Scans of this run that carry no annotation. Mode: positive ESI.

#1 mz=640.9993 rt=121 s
**over 50%** 602.0127
**10 to 50%** 518.0101 540.0031 401.3511 464.5218 504.5008 443.0164 529.3910 452.8855 321.9028 348.0105 195.1413 478.7281 538.9030 229.9566 363.3156 323.0143 492.8833 540.9962 640.9972 312.9111 521.6851 541.9797 618.2313 462.1357 475.7369 540.0402 309.9538

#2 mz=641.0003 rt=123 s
**over 50%** 602.0192
**10 to 50%** 582.0082 136.0612 622.0081 325.6812 538.0189 428.5136 464.8610 430.0434 451.2904 238.8784 354.8831 441.8445 449.7594 518.0007 350.9573 421.1995 486.4845 586.7210 601.2430 427.7065 556.7670 266.9416 393.9537 436.0653 444.7903 476.0150 214.9945

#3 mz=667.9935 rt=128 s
**over 50%** 622.0255
**10 to 50%** 623.0381 104.0605 624.0214
**up to 10%** 540.0040 477.9904 558.0517 373.8112 292.9172 541.0166 401.4549 572.9432 152.0574 524.4982 328.8963 403.4752 385.9052 391.9810 413.9876 574.8503 487.4462 378.9425 385.8074 436.9051 493.5110 265.9474 362.0081 591.5225

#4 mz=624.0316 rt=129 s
**over 50%** 622.0284
**10 to 50%** 540.0049
**up to 10%** 558.0170 477.9888 455.9857 393.9698 475.9934 624.0330 413.9748 415.9710 541.0051

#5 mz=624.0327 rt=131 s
**over 50%** 622.0288
**10 to 50%** 540.0047
**up to 10%** 477.9880 558.0154 475.9925 455.9858 624.0317 393.9699

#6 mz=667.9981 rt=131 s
**over 50%** 622.0276
**10 to 50%** 623.0254 539.9978
**up to 10%** 330.9713 477.9835 135.0000 578.4776 420.1910 136.0565 415.9873 441.6770 471.1943 558.0108 541.1600 535.9180 249.9323 286.1174 309.6771 241.0765 463.3002 547.7682 602.0187 173.1274 320.9858 433.9854 478.9808 619.4542 523.6871

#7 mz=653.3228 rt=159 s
**over 50%** 653.3216
**10 to 50%** 249.1276 120.0794 259.1435 401.2796 466.1707 175.1230 361.2021 577.6644 491.2501 377.2090 412.7586 580.2311 200.1271 227.1015 510.1222 360.1824 465.8270 524.8904 113.0541 219.1171 198.0796 602.0192
**up to 10%** 131.0474 185.0894 259.1091 451.8740 330.1392

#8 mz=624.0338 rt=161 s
**over 50%** 622.0283
**10 to 50%** 540.0055
**up to 10%** 477.9879 558.0146 624.0301 475.9911 455.9880 393.9705 415.9710

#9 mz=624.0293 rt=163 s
**over 50%** 622.0282
**10 to 50%** 540.0049
**up to 10%** 477.9869 558.0146 475.9919 393.9697 455.9862 413.9771 624.0312 541.0113

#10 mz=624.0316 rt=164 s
**over 50%** 622.0284
**10 to 50%** 540.0048
**up to 10%** 477.9888 558.0140 475.9943 624.0306 455.9858 393.9667 415.9719 413.9763 331.9515

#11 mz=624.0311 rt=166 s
**over 50%** 622.0284
**10 to 50%** 540.0047
**up to 10%** 477.9899 558.0148 393.9715 455.9877 475.9937 624.0319 413.9775

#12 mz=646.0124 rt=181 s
**over 50%** 644.0099
**10 to 50%** 469.5497 244.0863 565.7676 425.7576 643.2616 534.9601
**up to 10%** 242.1592 495.0729 576.6027 376.1581 468.5497 136.0635 588.9066 608.2414 631.1843 278.0784 139.0583 555.1525 359.1359 447.0385 556.7902 560.9587 323.1610 391.3113 251.2808 270.1212 426.1683

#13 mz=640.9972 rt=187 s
**over 50%** 602.0260
**10 to 50%** 367.8096 455.9951 420.2277 485.4839 583.0099 450.8633 574.6354 244.1672 359.1661 521.3987 343.6543 448.4451 281.1134 242.1654 350.9497 597.1992 421.8694 622.0259 291.9268 332.1236 580.1829 168.1386 461.2377 570.2737 110.0733 131.0838 299.3695

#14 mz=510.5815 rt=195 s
**over 50%** 110.0707 136.0759 175.1190
**10 to 50%** 337.1975 417.2398 488.2791 173.0900 304.1637 157.1340 266.1266 365.1907 201.0853 102.0523 287.1347 116.0723 258.1036 493.2525 209.0991 408.2244 395.1628 337.1601 314.1637 158.0910 283.1392 137.0826 453.2437 253.1234 269.1211

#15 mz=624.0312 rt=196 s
**over 50%** 622.0284
**10 to 50%** 540.0045
**up to 10%** 477.9873 558.0153 393.9703 455.9850 475.9915 624.0320 413.9763

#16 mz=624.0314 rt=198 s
**over 50%** 622.0285
**10 to 50%** 540.0042
**up to 10%** 477.9893 558.0163 393.9711 475.9930 624.0301 455.9887 541.0077

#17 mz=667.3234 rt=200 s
**over 50%** 622.0339 129.1041
**10 to 50%** 623.0275 173.1308 661.7001 540.0013 185.1256 471.0044 429.4452 558.2943 498.7687 464.1275 557.8241 447.8723 535.4668 159.0755 556.2928 538.9449 193.0204 231.1232 662.7807 338.1646 539.1944 413.9887 652.7001 422.7285 642.8279
**up to 10%** 265.1140

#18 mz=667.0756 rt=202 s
**over 50%** 622.0274
**10 to 50%** 129.1020 539.9983 623.0303 148.0543 549.7592 130.1040 411.7080 152.0647 565.2567
**up to 10%** 405.7413 553.4471 583.1302 371.1877 305.1201 412.4069 352.3270 602.0248 159.0870 416.8972 444.2616 357.1700 423.6537 556.2990 226.0770 516.2266 267.1417 500.0807

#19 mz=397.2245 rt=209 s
**over 50%** 115.9610
**10 to 50%** 120.0800 130.0900 147.1137 245.9394 113.9616 325.1460 133.9696 181.0913 277.9755 203.1112 112.9885 199.1047 254.9248 247.1492 250.9432 357.1284 294.9985 281.0800 185.9523 242.9009 249.9700 271.9298 256.7969 359.1845 183.1163 310.9391 334.9258

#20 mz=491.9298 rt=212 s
**over 50%** 129.1008 244.1668
**10 to 50%** 189.0841 414.2337 283.1408 290.0959 370.1672 157.0591 361.1716 400.2172 168.1103 301.1519 245.1625 102.0565 422.2661 130.0830 272.0929 171.1170 396.2182 175.0721 357.2497 187.1089 389.1813 217.0813 224.1062 196.1030 397.2195 145.0605

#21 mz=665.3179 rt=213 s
**over 50%** 622.0305
**10 to 50%** 152.0622 622.7577
**up to 10%** 136.0747 129.1014 529.1943 423.2077 623.0252 355.2243 519.1926 538.9124 301.1491 175.1365 570.2976 599.2389 245.2756 591.7791 465.1828 145.0594 297.1493 340.1657 256.1596 454.2504 458.1953 493.7764 224.1152 431.0468 558.0120

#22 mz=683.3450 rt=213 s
**over 50%** 622.0253
**10 to 50%** 623.0383 643.9963 559.0001 191.9600 376.7954 624.6663 640.3224 507.1866 129.0953 157.1026 388.8901 120.1082 406.6877 616.6934 659.4595 632.8055 98.0589 125.9891 589.3221 271.1330 372.2851 587.7433 272.1540 522.1945 597.0242 602.1461 642.4595

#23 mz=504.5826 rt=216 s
**over 50%** 129.1014 219.0799
**10 to 50%** 171.0768 230.1485 102.0544 147.1132 233.0934 104.0541 247.0717 136.0751 199.0703 227.0637 110.0733 245.0751 407.1966 424.2163 217.0820 321.1714 188.0738 197.1676 243.1008 330.1030 479.2161 226.1075 359.1924 250.1176 173.0895 146.0535

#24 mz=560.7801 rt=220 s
**over 50%** 129.1016
**10 to 50%** 144.0999 104.0548 201.0912 219.0814 161.1244 243.0965 495.7390 230.1508 503.3546 114.0568 173.0869 358.1238 440.2311 323.1778 143.1126 215.0879 231.1474 402.3082 199.0639 359.1964 477.1630 259.1596 488.2991 551.2768 409.4417 555.3356 227.0624

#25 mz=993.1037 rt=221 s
**over 50%** 129.1015 244.1288
**10 to 50%** 226.1183 187.0653 313.1855 993.1055 373.1775 415.1597 217.0811 213.0843 368.1941 212.0993 622.0242 102.0563 337.1497 930.0256 101.0715 904.9755 622.2910 656.3737 355.1514 619.2954 962.5119 439.3107 243.1331 918.3848 990.5755 990.2800

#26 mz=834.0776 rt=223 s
**over 50%** 129.1017
**10 to 50%** 213.0844 244.1305 226.1197 391.1935 185.0890 826.6754 773.6371 373.1636 622.0297 337.1463 405.2041 532.2065 825.4027 187.0706 585.2471 195.1123 718.3322 183.1444 826.4122 553.2505 197.1203 227.1186 344.2234 424.2453 713.0931 326.1339 372.0548

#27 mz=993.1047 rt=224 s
**over 50%** 129.1020
**10 to 50%** 226.1154 244.1272 355.1646 876.4079 245.1280 619.2965 217.0853 308.1542 183.1505 230.1106 345.1219 491.2195 216.1327 865.1083 387.1562 227.1100 951.1161 213.0879 214.0981 385.2167 130.0985 252.1396 568.2747 586.2478 933.8591 831.9207 258.1108

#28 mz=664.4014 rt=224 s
**over 50%** 622.0246
**10 to 50%** 475.9879 623.0289 655.8867 602.0188 424.9244 540.0004 592.2245 147.0437 230.1015 655.3809 244.1517 379.1711 559.7386 640.2921 170.1160 195.0746 212.1133 243.1451 522.2853 601.2575 171.1534 268.1505 427.1797 549.7030 589.2641 626.3885 472.0760

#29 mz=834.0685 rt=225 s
**over 50%** 129.1013 244.1261
**10 to 50%** 213.0869 226.1183 240.1298 774.6335 566.9156 185.0928 659.2907 243.1350 203.1113 758.3282 130.1046 212.1080 258.1396 827.8343 130.0528 754.7258 355.1602 632.7153 785.3913 344.1275 770.3888 831.6733 499.1631 725.7172 617.0097 645.6414

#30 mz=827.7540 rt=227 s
**over 50%** 129.1018
**10 to 50%** 226.1181 240.1337 213.0882 244.1277 185.0937 183.1494 209.0894 344.1271 313.1855
**up to 10%** 217.0818 355.1586 442.2272 187.0719 211.1458 373.1682 258.1050 543.2700 773.9005 240.0936 785.4080 208.1054 216.1328 195.1128 130.1035 827.7507 415.1678 325.1854

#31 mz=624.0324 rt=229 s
**over 50%** 622.0287
**10 to 50%** 540.0063
**up to 10%** 477.9885 558.0169 624.0331 413.9771 475.9933 393.9700 455.9858 129.1023

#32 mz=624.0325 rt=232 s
**over 50%** 622.0287
**10 to 50%** 540.0052
**up to 10%** 477.9878 558.0150 624.0313 475.9912 455.9849 393.9698 415.9713 541.0090

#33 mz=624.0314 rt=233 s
**over 50%** 622.0292
**10 to 50%** 540.0059
**up to 10%** 477.9912 558.0158 475.9930 393.9691 455.9868 415.9712 624.0327 541.0076

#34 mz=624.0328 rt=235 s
**over 50%** 622.0288
**10 to 50%** 540.0054
**up to 10%** 477.9888 558.0159 393.9702 455.9881 475.9948 624.0316

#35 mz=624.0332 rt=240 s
**over 50%** 622.0284
**10 to 50%** 540.0051
**up to 10%** 477.9892 558.0181 475.9934 393.9697 413.9738 624.0331 455.9842 541.0062 331.9540

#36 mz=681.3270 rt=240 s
**over 50%** 622.0272 136.0776
**10 to 50%** 313.1212 623.0252 199.1087 511.2177 237.1201 171.1121 344.1578 414.1587 512.2307 513.2325 369.2067 535.8397 430.1837 617.7070 512.8723 490.7076 110.0746 425.6837 601.5943 294.1140 500.1519 677.8934 522.7949 415.0989 539.2405 449.2041

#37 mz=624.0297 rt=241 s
**over 50%** 622.0283
**10 to 50%** 540.0046
**up to 10%** 477.9915 558.0145 475.9918 624.0298 393.9699 455.9855 415.9723

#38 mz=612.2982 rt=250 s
**over 50%** 237.1220 110.0700 265.1196 136.0748
**10 to 50%** 235.1211 166.0632 285.1321 217.1353 120.0782 589.3290 475.2442 481.2166 211.1107 211.1425 221.0865 129.0954 196.1492 563.7437 283.1412 193.0961 363.6991 207.1202 502.2819 590.3342 425.2078 477.2230 238.1267 325.1714

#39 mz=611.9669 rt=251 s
**over 50%** 237.1226 265.1181
**10 to 50%** 136.0785 110.0692 129.1013 120.0787 235.1176 236.1200 520.2410 442.8884 192.1028 489.7340 207.1243 382.1859 246.1774 147.1106 200.1003 238.1278 357.2040 193.0973 511.7329 526.7480 412.1830 344.1507 474.9068 589.2762 442.1877 589.3563

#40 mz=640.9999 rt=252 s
**over 50%** 602.0258 622.0239
**10 to 50%** 603.0181 520.2501 309.9962 612.3227 386.7112 580.0396 120.0779 247.1401 447.8051 315.1297 394.8748 443.1927 198.1388 413.2118 490.1922 349.1589 423.1952 310.6658 112.0786 224.1034 412.2455 634.5393 110.0664 180.1126 208.1112 230.8873

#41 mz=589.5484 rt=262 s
**over 50%** 136.0746 129.1022
**10 to 50%** 323.1683 200.1326 224.1123 216.1351 558.0058 309.1184 209.1266 326.1487 340.1976 226.1143 212.1066 197.0980 251.1086 312.1176 208.1123 325.1859 209.0939 440.2585 223.1089 256.1342 369.6977 584.3228 504.6128 433.4966 445.6806 206.0672

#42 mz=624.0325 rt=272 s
**over 50%** 622.0291
**10 to 50%** 540.0046
**up to 10%** 477.9880 558.0145 475.9944 624.0295 393.9699 541.0049 455.9854 415.9709 413.9773

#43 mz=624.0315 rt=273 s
**over 50%** 622.0287
**10 to 50%** 540.0044
**up to 10%** 558.0150 477.9899 393.9685 475.9919 624.0339

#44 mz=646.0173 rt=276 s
**over 50%** 644.0014
**10 to 50%** 521.2307 406.2021 611.9775 464.2088 319.2091 466.7895 483.2764 455.2859 213.0844 302.1619 436.2480 344.1231 487.7450 558.9620 578.2156 105.0679 243.1234 502.8438 508.7700 589.7328 400.0405 551.5991 132.0792 110.0709 198.0827 229.0762 316.8347

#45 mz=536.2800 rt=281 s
**over 50%** 251.1207 120.0817
**10 to 50%** 446.2601 206.1008 171.1126 248.1605 233.1659 181.0979 447.2621 330.1800 130.0684 173.1273 147.1123 104.0525 359.1916 252.1250 207.1071 158.0947 130.0865 428.2516 203.1214 253.1286 129.1002 129.0671 235.1032 182.1025 358.1916 199.1044

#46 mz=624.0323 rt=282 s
**over 50%** 622.0289
**10 to 50%** 540.0056
**up to 10%** 477.9897 558.0151 455.9872 624.0322 475.9920 393.9706 413.9742 541.0065 415.9703

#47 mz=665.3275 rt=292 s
**over 50%** 622.0302
**10 to 50%** 120.0806 197.1009 136.0774 183.1516 263.1012 513.9053 623.0363 343.1420 381.3253 553.2729 301.1528 388.7373 286.1312 510.7520 540.0045 294.1108 158.9666 327.2041 340.2211 331.0006 426.2140 480.2671 429.1857 210.1518 243.0794 336.6951 523.3097

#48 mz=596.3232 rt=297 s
**over 50%** 201.1227 229.1172
**10 to 50%** 276.1557 404.2488 129.1025 185.0921 183.1126 300.1595 211.1100 167.0794 156.1004 147.1087 157.0968 316.1405 228.1674 427.1907 187.0704 312.1535 315.2056 131.1226 329.1794 387.1862 311.1726 184.1128 104.0521 503.3118 298.1797 317.1524

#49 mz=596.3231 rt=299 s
**over 50%** 201.1231
**10 to 50%** 229.1183 129.1026 156.0998 173.1275 185.0908 211.1053 503.3156 280.1667 104.0506 202.1271 404.2514 167.0782 369.1882 426.2291 147.1118 203.1211 228.1749 300.1532 387.1919 130.1072
**up to 10%** 120.0820 157.1007 184.1156 557.2608 388.2178 230.1223 316.1406

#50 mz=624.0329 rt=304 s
**over 50%** 622.0288
**10 to 50%** 540.0050
**up to 10%** 558.0153 477.9883 393.9690 455.9860 624.0323 475.9940 413.9762 415.9731

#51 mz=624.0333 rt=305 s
**over 50%** 622.0287
**10 to 50%** 540.0056
**up to 10%** 477.9894 558.0153 455.9866 475.9932 393.9679 413.9766 624.0332

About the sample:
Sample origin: Homo sapiens
Mass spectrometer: maXis
Run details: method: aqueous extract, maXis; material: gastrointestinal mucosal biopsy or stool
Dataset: Human dataset
Keywords: Human, Gastrointestinal tract
